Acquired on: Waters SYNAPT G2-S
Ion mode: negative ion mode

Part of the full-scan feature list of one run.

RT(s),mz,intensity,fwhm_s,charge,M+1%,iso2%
718,465.299,5.5e2,97,-,-,-
718,493.356,5.0e2,12,-,-,-
722,832.743,4.9e2,45,-,-,-
722,187.097,4.4e2,109,-,-,-
725,678.427,2.2e3,127,-,-,-
725,254.904,9.2e2,49,-,-,-
725,690.828,6.0e2,53,-,-,-
725,848.721,4.7e2,37,-,-,-
730,338.864,6.8e2,102,-,-,-
734,448.818,6.7e2,163,-,-,-
734,574.766,5.2e2,103,-,-,-
738,814.762,5.9e2,159,-,-,-
738,826.799,4.5e2,65,-,-,-
738,692.532,4.3e2,65,-,-,-
742,642.754,6.5e2,163,-,-,-
742,796.703,4.2e2,97,-,-,-
747,796.696,4.2e2,70,-,-,-
750,677.424,4.6e3,136,-,-,-
750,213.014,6.7e2,164,-,-,-
754,558.794,7.7e2,81,-,-,-
754,780.722,5.7e2,85,-,-,-
754,518.811,4.8e2,53,-,-,-
754,138.019,4.5e2,52,-,-,-
758,349.203,8.3e2,44,-,-,-
758,365.233,8.1e2,40,-,-,-
758,628.780,4.9e2,61,-,-,-
762,822.709,7.8e2,37,-,-,-
762,254.905,6.6e2,49,-,-,-
762,782.724,5.8e2,28,-,-,-
762,308.959,4.3e2,151,-,-,-
767,322.890,1.2e3,168,-,-,-
767,805.610,9.9e2,45,-,-,-
767,490.809,6.8e2,45,-,-,-
767,794.701,6.2e2,137,-,-,-
767,360.973,5.2e2,20,-,-,-
767,439.269,5.0e2,44,-,-,-
767,251.050,4.7e2,122,-,-,-
767,366.865,4.1e2,105,-,-,-
770,364.866,1.4e3,89,-,-,-
770,239.066,5.5e2,53,-,-,-
770,805.742,5.2e2,28,-,-,-
770,810.673,4.6e2,37,-,-,-
770,353.140,4.2e2,99,-,-,-
775,474.836,8.5e2,70,-,-,-
775,680.792,4.8e2,77,-,-,-
779,121.029,1.2e3,237,-,-,-
779,600.772,8.3e2,20,-,-,-
779,774.786,7.0e2,20,-,-,-
779,763.564,6.9e2,46,-,-,-
782,835.603,5.6e2,69,-,-,-
782,209.079,5.0e2,97,-,-,-
782,726.714,4.8e2,54,-,-,-
787,341.001,9.7e2,89,-,-,-
790,679.431,8.5e2,17,-,-,-
790,493.364,6.4e2,32,-,-,-
790,512.915,4.8e2,62,-,-,-
795,339.197,1.2e4,33,1,20,6
795,264.933,9.8e3,62,1,7,-
795,636.809,9.1e3,17,1,10,23
795,416.878,7.4e3,62,-,-,-
795,568.824,7.4e3,46,-,-,-
795,720.769,6.4e3,22,1,17,36
795,348.892,5.5e3,66,-,-,-
795,500.837,5.4e3,70,-,-,-
795,804.729,5.0e3,17,1,24,-
795,652.783,4.6e3,50,-,-,-
795,307.193,4.5e3,25,-,-,-
795,584.796,3.2e3,66,-,-,-
795,736.743,3.1e3,46,1,23,42
795,432.851,2.2e3,111,-,-,-
795,280.906,2.1e3,143,-,-,-
795,820.695,2.1e3,21,-,-,-
795,196.946,1.9e3,70,-,-,-
795,668.755,1.9e3,86,-,-,-
795,570.822,1.8e3,37,-,-,-
795,418.878,1.5e3,34,-,-,-
795,752.714,1.2e3,21,-,-,-
795,830.738,1.2e3,25,-,-,-
795,626.782,1.1e3,20,-,-,-
795,407.184,9.5e2,25,-,-,-
795,350.891,9.4e2,91,-,-,-
795,670.752,6.9e2,17,-,-,-
795,479.351,6.2e2,52,-,-,-
795,465.335,5.2e2,49,-,-,-
795,612.805,5.2e2,148,-,-,-
795,696.764,5.2e2,81,-,-,-
799,552.851,1.2e4,17,1,11,17
799,484.864,1.1e4,22,1,10,19
799,840.768,1.1e4,14,1,20,-
799,772.782,9.9e3,17,1,25,29
799,704.796,9.4e3,17,1,17,30
799,788.755,8.9e3,17,1,20,39
799,337.202,2.9e3,24,-,-,-
799,814.764,2.6e3,17,1,43,-
799,848.755,1.7e3,17,1,67,-
799,762.752,1.5e3,22,-,-,-
799,502.837,1.5e3,57,-,-,-
799,746.779,1.4e3,17,-,-,-
799,780.769,1.3e3,14,-,-,-
799,610.809,1.2e3,50,-,-,-
799,542.822,1.1e3,58,-,-,-
799,333.923,1.1e3,22,-,-,-
799,807.778,1.0e3,25,-,-,-
799,594.834,1.0e3,29,-,-,-
799,233.971,1.0e3,242,-,-,-
799,678.794,9.6e2,50,-,-,-
799,128.960,9.3e2,79,-,-,-
799,722.816,9.0e2,24,-,-,-
804,248.959,8.7e4,21,-,-,-
804,316.945,7.9e4,21,-,-,-
804,384.931,4.9e4,21,-,-,-
804,112.985,4.7e4,17,1,1,-
804,452.917,4.1e4,21,-,-,-
804,520.903,2.9e4,21,-,-,-
804,180.972,2.3e4,21,-,-,-
804,673.312,4.4e3,16,-,-,-
804,782.816,2.4e3,21,-,-,-
804,238.930,1.9e3,253,-,-,-
804,306.917,1.8e3,253,-,-,-
804,769.486,1.5e3,21,-,-,-
804,442.889,1.5e3,29,-,-,-
804,342.870,1.1e3,24,-,-,-
804,102.957,1.1e3,86,-,-,-
804,274.883,1.1e3,41,-,-,-
804,526.847,9.1e2,33,-,-,-
804,206.897,4.8e2,38,-,-,-
808,187.941,4.3e3,12,-,-,-
808,599.311,3.5e3,12,-,-,-
808,231.930,3.3e3,16,-,-,-
808,437.262,2.6e3,12,-,-,-
808,409.231,1.8e3,12,-,-,-
808,157.931,1.6e3,16,-,-,-
808,146.923,1.6e3,17,-,-,-
808,102.933,1.4e3,38,-,-,-
808,437.216,6.9e2,54,-,-,-
811,392.845,7.7e2,60,-,-,-
811,235.906,7.6e2,12,-,-,-
816,116.928,1.5e4,24,-,-,-
816,117.929,1.7e3,24,-,-,-
816,129.976,1.4e3,21,-,-,-
816,134.865,1.3e3,34,-,-,-
816,114.934,1.1e3,29,-,-,-
816,296.615,8.9e2,17,-,-,-
816,136.862,6.2e2,13,-,-,-
816,199.007,5.4e2,22,-,-,-
820,168.989,4.6e3,17,-,-,-
820,164.927,2.8e3,17,-,-,-
820,184.876,1.7e3,17,-,-,-
820,207.993,8.6e2,29,-,-,-
820,213.975,6.1e2,37,-,-,-
820,215.990,4.1e2,17,-,-,-
825,199.996,9.2e3,29,2,23,-
825,422.978,3.7e3,24,1,25,-
825,200.995,1.0e3,29,-,-,-
825,149.994,9.3e2,24,-,-,-
825,185.884,6.9e2,20,-,-,-
825,173.998,5.5e2,25,-,-,-
825,376.881,4.7e2,45,-,-,-
825,371.879,4.2e2,37,-,-,-
828,240.909,2.7e3,49,-,-,-
828,205.977,1.5e3,17,-,-,-
828,320.034,1.0e3,20,-,-,-
828,446.899,9.9e2,29,-,-,-
828,206.973,8.7e2,33,-,-,-
828,160.018,6.2e2,20,-,-,-
828,241.908,5.4e2,45,-,-,-
828,200.986,4.2e2,36,-,-,-
828,650.858,4.2e2,29,-,-,-
833,196.912,6.7e2,37,-,-,-
833,173.871,6.3e2,20,-,-,-
833,445.826,6.1e2,40,-,-,-
833,453.814,4.4e2,57,-,-,-
836,240.902,1.7e3,28,-,-,-
836,437.843,6.6e2,40,-,-,-
840,352.851,4.3e3,53,1,16,-
840,346.838,8.9e2,52,-,-,-
845,420.837,3.7e3,57,-,-,-
845,262.856,1.4e3,57,-,-,-
845,576.751,7.5e2,57,-,-,-
845,425.814,7.3e2,48,-,-,-
845,233.929,7.2e2,62,-,-,-
845,357.829,6.6e2,48,-,-,-
845,463.763,6.4e2,32,-,-,-
845,618.778,6.1e2,28,-,-,-
845,527.817,6.0e2,28,-,-,-
845,489.822,6.0e2,44,-,-,-
845,354.832,5.1e2,48,-,-,-
848,556.808,1.0e3,57,1,26,-
848,143.935,9.6e2,52,-,-,-
848,236.927,8.9e2,57,-,-,-
848,205.933,5.4e2,44,-,-,-
848,381.834,4.9e2,25,-,-,-
848,646.713,4.8e2,28,-,-,-
856,595.691,8.6e2,35,-,-,-
856,634.749,4.4e2,45,-,-,-
861,711.725,4.6e2,32,-,-,-
865,502.785,4.3e2,20,-,-,-
868,560.785,7.0e2,48,-,-,-
873,290.884,9.3e2,65,-,-,-
876,241.883,7.4e2,60,-,-,-
